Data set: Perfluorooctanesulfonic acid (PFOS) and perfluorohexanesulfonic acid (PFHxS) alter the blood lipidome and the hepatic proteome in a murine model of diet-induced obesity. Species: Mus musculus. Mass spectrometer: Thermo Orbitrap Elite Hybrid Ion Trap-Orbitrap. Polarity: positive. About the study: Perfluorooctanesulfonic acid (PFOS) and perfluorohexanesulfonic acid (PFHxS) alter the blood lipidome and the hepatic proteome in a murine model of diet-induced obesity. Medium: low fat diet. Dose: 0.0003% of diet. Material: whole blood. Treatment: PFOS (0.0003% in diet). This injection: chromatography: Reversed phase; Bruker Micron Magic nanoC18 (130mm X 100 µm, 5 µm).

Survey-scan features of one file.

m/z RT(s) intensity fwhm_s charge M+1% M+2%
448.228 1464 2.9e4 20 2 33 -
426.246 1464 2.2e4 15 2 40 -
443.273 1464 1.4e4 20 2 40 -
640.281 1464 4.6e3 87 2 46 -
851.484 1464 2.9e3 27 - - -
873.465 1464 2.4e3 18 - - -
381.188 1464 2.4e3 248 - - -
676.383 1464 2.2e3 17 - - -
737.436 1464 1.3e3 26 - - -
649.383 1464 1.1e3 35 - - -
428.231 1468 3.3e3 14 - - -
979.528 1468 2.5e3 71 1 49 -
552.275 1468 2.0e3 30 - - -
549.798 1468 1.5e3 17 - - -
541.284 1468 1.4e3 18 - - -
699.910 1468 1.3e3 43 - - -
530.293 1468 1.3e3 30 - - -
564.290 1473 1.8e4 18 2 59 -
635.286 1473 5.4e3 18 2 51 -
659.816 1473 3.1e3 67 2 64 -
935.503 1473 2.8e3 74 1 48 -
914.524 1473 2.1e3 70 - - -
651.303 1473 1.8e3 83 - - -
572.276 1473 1.7e3 39 - - -
629.322 1477 6.3e3 66 2 80 -
637.835 1477 6.2e3 69 2 60 -
646.348 1477 5.5e3 70 2 74 -
648.826 1477 5.4e3 69 2 64 -
662.294 1477 3.5e3 70 2 68 -
640.312 1477 2.3e3 73 - - -
560.820 1477 1.5e3 23 - - -
708.423 1477 1.1e3 32 - - -
456.772 1482 2.4e4 18 2 42 -
448.259 1482 1.5e4 18 2 45 -
467.763 1482 1.4e4 18 2 50 -
470.241 1482 1.3e4 18 2 42 -
465.286 1482 1.3e4 18 2 54 -
413.077 1482 8.1e3 23 - - -
459.250 1482 7.9e3 18 2 55 -
657.339 1482 4.8e3 48 2 59 -
432.090 1482 2.0e3 44 - - -
571.810 1482 1.5e3 40 2 71 -
574.289 1482 1.5e3 35 - - -
895.510 1482 1.4e3 52 - - -
656.808 1482 1.1e3 40 - - -
957.547 1486 4.3e3 69 1 44 -
654.861 1486 2.7e3 32 - - -
552.307 1486 1.6e3 35 - - -
629.290 1486 1.6e3 86 - - -
974.573 1486 1.6e3 70 - - -
1018.600 1486 1.1e3 52 - - -
586.304 1491 2.1e4 21 2 55 -
657.299 1491 5.0e3 21 2 66 -
679.352 1491 4.7e3 73 2 61 -
428.262 1491 3.3e3 21 - - -
1001.573 1491 3.1e3 66 1 57 -
676.874 1491 3.0e3 54 - - -
594.289 1491 1.9e3 30 2 74 -
1023.555 1491 1.6e3 64 - - -
654.290 1491 1.6e3 30 - - -
617.854 1491 1.0e3 29 - - -
651.335 1495 7.3e3 62 2 62 -
668.361 1495 6.5e3 64 2 59 -
659.848 1495 6.3e3 62 2 64 -
670.839 1495 6.0e3 62 2 56 -
681.830 1495 3.7e3 48 2 54 -
684.307 1495 3.1e3 60 2 74 -
662.325 1495 2.9e3 34 2 55 -
673.316 1495 1.4e3 27 - - -
678.821 1498 1.5e3 84 - - -
593.823 1498 1.5e3 38 - - -
681.298 1498 1.4e3 26 - - -
357.073 1498 1.4e3 37 - - -
659.286 1498 1.2e3 52 - - -
585.310 1498 1.0e3 26 - - -
478.786 1503 1.4e4 16 2 50 -
470.272 1503 1.1e4 16 2 47 -
489.777 1503 1.0e4 16 2 45 -
492.254 1503 7.7e3 20 2 48 -
487.299 1503 7.0e3 16 2 36 -
574.320 1503 2.3e3 26 - - -
582.833 1503 2.0e3 34 2 52 -
596.302 1503 2.0e3 29 - - -
939.537 1503 1.1e3 21 - - -
1062.627 1503 1.1e3 32 - - -
608.317 1507 1.6e4 20 2 52 -
679.312 1507 4.2e3 17 2 69 -
616.303 1507 2.7e3 29 - - -
415.213 1507 2.6e3 39 - - -
676.304 1507 1.7e3 29 - - -
435.235 1507 1.3e3 57 - - -
692.852 1511 6.2e3 31 2 47 -
690.374 1511 5.5e3 69 2 62 -
458.788 1511 4.7e3 13 - - -
703.843 1511 2.9e3 26 2 66 -
450.275 1511 2.8e3 13 - - -
478.543 1511 2.3e3 34 - - -
698.887 1511 2.1e3 86 - - -
618.315 1511 1.5e3 26 - - -
617.137 1511 9.8e2 13 - - -
689.158 1511 9.4e2 20 - - -
673.348 1513 7.2e3 59 2 54 -
681.861 1513 5.9e3 63 2 56 -
701.365 1513 3.8e3 66 2 64 -
684.338 1513 2.2e3 34 2 66 -
706.320 1513 2.0e3 63 2 79 -
607.324 1513 1.5e3 14 - - -
596.333 1516 2.4e3 35 2 59 -
483.257 1516 2.2e3 219 - - -
615.837 1516 1.9e3 42 - - -
1089.625 1516 1.5e3 48 - - -
656.809 1516 1.1e3 39 - - -
1045.599 1520 2.4e3 55 - - -
604.846 1520 1.8e3 40 2 55 -
639.867 1520 1.4e3 57 - - -
1067.581 1520 1.2e3 41 - - -
630.330 1525 1.5e4 17 2 64 -
500.799 1525 1.0e4 14 2 41 -
492.285 1525 7.3e3 14 2 46 -
514.267 1525 5.9e3 16 2 51 -
511.790 1525 5.8e3 14 - - -
509.312 1525 5.5e3 14 2 48 -
701.325 1525 3.6e3 17 2 56 -
429.889 1525 3.5e3 19 3 68 -
503.277 1525 3.2e3 16 - - -
407.907 1525 2.0e3 23 - - -
422.562 1525 1.8e3 17 - - -
428.237 1525 1.7e3 14 - - -
493.219 1528 2.0e3 45 3 74 -
720.901 1528 1.8e3 57 - - -
664.282 1528 1.8e3 17 - - -
644.778 1528 1.4e3 12 - - -
695.361 1529 4.7e3 64 2 83 -
703.874 1529 4.2e3 66 2 79 -
714.865 1529 3.6e3 35 2 77 -
723.378 1529 3.2e3 72 2 65 -
725.856 1529 2.5e3 41 2 53 -
489.315 1529 2.0e3 12 - - -
637.850 1529 1.6e3 35 - - -
728.334 1529 1.5e3 57 2 72 -
642.300 1529 1.5e3 12 - - -
629.337 1529 1.3e3 30 - - -
625.274 1529 1.3e3 9 - - -
381.225 1529 1.0e3 56 - - -
712.387 1531 4.2e3 68 2 64 -
480.801 1531 3.7e3 12 - - -
618.346 1532 2.3e3 21 2 58 -
653.291 1532 2.1e3 34 - - -
491.792 1532 2.0e3 9 - - -
626.859 1532 2.0e3 30 - - -
706.352 1532 1.5e3 94 - - -
472.790 1532 1.4e3 9 - - -
673.316 1532 9.9e2 23 - - -
444.564 1537 5.8e3 20 3 55 -
437.571 1537 2.3e3 33 - - -
442.559 1537 2.2e3 17 - - -
441.261 1537 2.1e3 39 3 87 -
652.343 1542 8.7e3 21 2 79 -
422.582 1542 4.9e3 20 3 70 -
429.909 1542 2.9e3 15 3 68 -
435.585 1542 2.5e3 20 3 70 -
442.913 1542 2.3e3 52 - - -
428.592 1542 1.9e3 18 - - -
723.338 1542 1.8e3 35 2 64 -
742.914 1542 1.5e3 58 - - -
671.842 1542 9.5e2 38 - - -
522.812 1544 6.5e3 20 2 43 -
514.298 1544 4.1e3 18 2 58 -
717.374 1544 3.5e3 61 - - -
533.803 1544 3.1e3 14 - - -
536.280 1544 2.8e3 14 - - -
734.400 1544 2.8e3 63 2 68 -
648.872 1544 1.9e3 20 - - -
507.894 1546 3.0e3 67 - - -
725.887 1546 2.9e3 31 2 64 -
736.878 1546 2.6e3 29 2 57 -
745.391 1546 2.0e3 67 2 90 -
675.304 1546 1.7e3 38 - - -
659.863 1546 1.4e3 37 - - -
459.240 1551 8.9e3 18 3 49 -
640.359 1551 2.2e3 33 - - -
457.234 1551 2.1e3 20 3 65 -
686.295 1551 1.5e3 24 - - -
683.893 1551 1.1e3 33 - - -
437.257 1554 9.3e3 22 3 56 -
450.260 1554 6.4e3 16 3 50 -
674.356 1554 6.4e3 18 2 64 -
444.585 1554 5.7e3 18 3 68 -
442.933 1554 4.6e3 45 3 69 -
455.936 1554 4.0e3 22 3 54 -
451.912 1554 3.6e3 50 3 86 -
457.588 1554 3.6e3 20 3 96 -
448.608 1554 2.3e3 38 - - -
683.817 1554 1.6e3 38 - - -
647.287 1554 1.4e3 20 - - -
544.825 1557 2.6e3 15 - - -
672.827 1557 1.7e3 22 - - -
536.312 1557 1.7e3 24 - - -
558.293 1557 1.7e3 36 - - -
664.314 1557 1.4e3 26 - - -
